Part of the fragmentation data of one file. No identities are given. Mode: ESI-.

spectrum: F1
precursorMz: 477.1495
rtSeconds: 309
ions:
  75.0088: 18
  202.0788: 37
  203.0821: 5
  293.1913: 30
  309.1865: 10
  329.1761: 10
  337.1815: 10
  355.1915: 12
  399.1821: 7
  431.2076: 100

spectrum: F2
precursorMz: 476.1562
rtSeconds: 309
ions:
  202.0788: 100
  431.2076: 65

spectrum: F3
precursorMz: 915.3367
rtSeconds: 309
ions:
  915.3364: 100

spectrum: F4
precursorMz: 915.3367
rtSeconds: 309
ions:
  202.0788: 30
  475.1531: 100

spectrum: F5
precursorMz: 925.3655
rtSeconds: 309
ions:
  925.3655: 100

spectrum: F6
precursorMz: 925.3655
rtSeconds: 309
ions:
  202.0788: 24
  439.1755: 100
  485.1812: 74

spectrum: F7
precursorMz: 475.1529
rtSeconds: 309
ions:
  475.1529: 100

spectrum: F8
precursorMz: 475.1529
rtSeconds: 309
ions:
  475.2319: 100

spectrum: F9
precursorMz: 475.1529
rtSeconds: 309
ions:
  202.0788: 84
  475.1528: 100

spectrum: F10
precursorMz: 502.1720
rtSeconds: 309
ions:
  475.1529: 12
  476.1562: 3
  477.1493: 3
  485.1817: 100
  486.1851: 30
  487.1876: 6
  502.1720: 66

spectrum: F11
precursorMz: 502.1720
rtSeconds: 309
ions:
  61.9885: 100

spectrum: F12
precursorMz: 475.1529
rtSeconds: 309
ions:
  202.0788: 10
  475.1529: 100

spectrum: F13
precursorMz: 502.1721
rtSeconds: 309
ions:
  61.9885: 100
  202.0788: 4
  456.1750: 6
  502.1765: 7

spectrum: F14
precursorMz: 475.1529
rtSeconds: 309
ions:
  202.0788: 100
  475.1531: 62

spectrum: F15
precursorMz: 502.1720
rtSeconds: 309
ions:
  61.9884: 100
  202.0788: 7

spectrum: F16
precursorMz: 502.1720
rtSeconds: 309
ions:
  61.9885: 100
  456.1745: 3
  502.1743: 5

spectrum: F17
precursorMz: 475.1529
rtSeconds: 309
ions:
  202.0788: 8
  475.1525: 100

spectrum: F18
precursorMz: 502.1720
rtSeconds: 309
ions:
  61.9885: 100
  202.0788: 2
  502.1732: 4

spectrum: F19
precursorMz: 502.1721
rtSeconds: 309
ions:
  61.9884: 100
  202.0788: 3
  456.1744: 5
  502.1764: 5

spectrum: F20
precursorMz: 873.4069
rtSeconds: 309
ions:
  873.4069: 100

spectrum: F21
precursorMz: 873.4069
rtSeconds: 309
ions:
  202.0788: 2
  355.1909: 50
  356.1946: 3
  397.2017: 100
  398.2046: 7
  441.1913: 23
  873.4059: 3

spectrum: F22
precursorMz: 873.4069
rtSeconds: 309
ions:
  202.0788: 9
  355.1905: 10
  397.2015: 100
  398.2049: 8
  441.1911: 29

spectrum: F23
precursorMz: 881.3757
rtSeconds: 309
ions:
  353.2141: 2
  355.1914: 9
  397.2023: 100
  398.2051: 7
  441.1919: 26
  881.3749: 3

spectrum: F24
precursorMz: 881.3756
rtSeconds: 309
ions:
  881.3757: 100

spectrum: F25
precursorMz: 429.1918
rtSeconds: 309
ions:
  429.1918: 100

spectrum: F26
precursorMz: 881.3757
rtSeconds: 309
ions:
  355.1906: 10
  397.2016: 100
  398.2043: 6
  441.1911: 27
  881.3746: 4

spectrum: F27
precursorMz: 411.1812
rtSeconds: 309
ions:
  411.1811: 100

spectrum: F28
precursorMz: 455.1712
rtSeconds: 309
ions:
  455.1712: 100

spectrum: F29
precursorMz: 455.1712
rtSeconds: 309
ions:
  411.1810: 21
  455.1706: 100

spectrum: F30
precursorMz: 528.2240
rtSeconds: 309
ions:
  528.2240: 100

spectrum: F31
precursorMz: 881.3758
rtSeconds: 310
ions:
  355.1906: 8
  397.2015: 100
  398.2045: 7
  441.1910: 27
  881.3740: 3

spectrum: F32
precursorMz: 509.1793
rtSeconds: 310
ions:
  509.1794: 100

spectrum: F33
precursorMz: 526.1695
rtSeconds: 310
ions:
  397.2018: 75
  398.2051: 19
  399.2080: 3
  441.1917: 100
  442.1951: 28
  443.1967: 4
  504.1877: 17
  505.1912: 4
  514.2082: 2
  526.1696: 7

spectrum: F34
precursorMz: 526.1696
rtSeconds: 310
ions:
  202.0788: 7
  341.1755: 6
  353.2131: 5
  355.1912: 13
  397.2021: 63
  398.2057: 4
  426.1535: 8
  440.1694: 4
  482.1798: 12
  526.1696: 100

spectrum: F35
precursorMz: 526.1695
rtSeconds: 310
ions:
  61.9884: 2
  202.0788: 9
  341.1751: 5
  353.2126: 4
  355.1909: 11
  397.2019: 55
  398.2043: 3
  426.1530: 8
  440.1685: 4
  482.1796: 11
  526.1694: 100

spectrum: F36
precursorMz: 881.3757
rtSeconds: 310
ions:
  353.2132: 2
  355.1908: 9
  397.2018: 100
  398.2045: 7
  441.1913: 24
  881.3739: 3

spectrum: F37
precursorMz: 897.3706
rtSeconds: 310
ions:
  897.3706: 100

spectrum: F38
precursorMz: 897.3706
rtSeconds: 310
ions:
  202.0788: 4
  355.1910: 8
  397.2018: 100
  398.2048: 6
  441.1913: 24
  897.3693: 4

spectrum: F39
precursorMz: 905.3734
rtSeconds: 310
ions:
  905.3736: 100

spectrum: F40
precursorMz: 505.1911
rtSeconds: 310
ions:
  397.2018: 75
  398.2051: 19
  399.2080: 3
  441.1917: 100
  442.1951: 28
  443.1967: 4
  505.1912: 4

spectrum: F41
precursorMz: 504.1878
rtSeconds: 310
ions:
  61.9884: 100
  63.9925: 4
  202.0788: 5
  397.2017: 17

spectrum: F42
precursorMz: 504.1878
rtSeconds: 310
ions:
  61.9884: 100
  202.0788: 22
  397.2021: 23

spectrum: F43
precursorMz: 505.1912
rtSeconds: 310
ions:
  61.9884: 100
  202.0788: 12
  398.2053: 22

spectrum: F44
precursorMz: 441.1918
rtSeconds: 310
ions:
  397.2024: 100
  441.1914: 25

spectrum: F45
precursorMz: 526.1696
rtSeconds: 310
ions:
  202.0788: 6
  341.1759: 6
  353.2130: 5
  355.1911: 12
  397.2021: 61
  426.1532: 9
  440.1688: 4
  482.1799: 13
  526.1699: 100

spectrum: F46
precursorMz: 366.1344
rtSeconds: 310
ions:
  366.1344: 100

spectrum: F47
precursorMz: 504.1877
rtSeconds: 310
ions:
  61.9884: 100
  63.9926: 3
  202.0788: 15
  203.0819: 2
  355.1929: 2
  397.2019: 37
  441.1915: 7

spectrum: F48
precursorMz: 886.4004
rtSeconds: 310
ions:
  883.3914: 100
  884.3947: 55
  886.4003: 5

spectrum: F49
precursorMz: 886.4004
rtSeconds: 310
ions:
  202.0788: 15
  355.1875: 6
  356.1934: 9
  357.1976: 6
  397.2020: 62
  398.2053: 100
  399.2081: 82
  400.2109: 34
  441.1917: 16
  442.1950: 28
  443.1974: 31
  444.2007: 15
  886.4021: 9

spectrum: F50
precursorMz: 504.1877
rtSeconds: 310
ions:
  397.2018: 75
  398.2051: 19
  399.2080: 3
  441.1917: 100
  442.1951: 28
  443.1967: 4
  504.1877: 17

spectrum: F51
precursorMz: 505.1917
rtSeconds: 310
ions:
  61.9885: 100
  202.0788: 16
  398.2057: 36
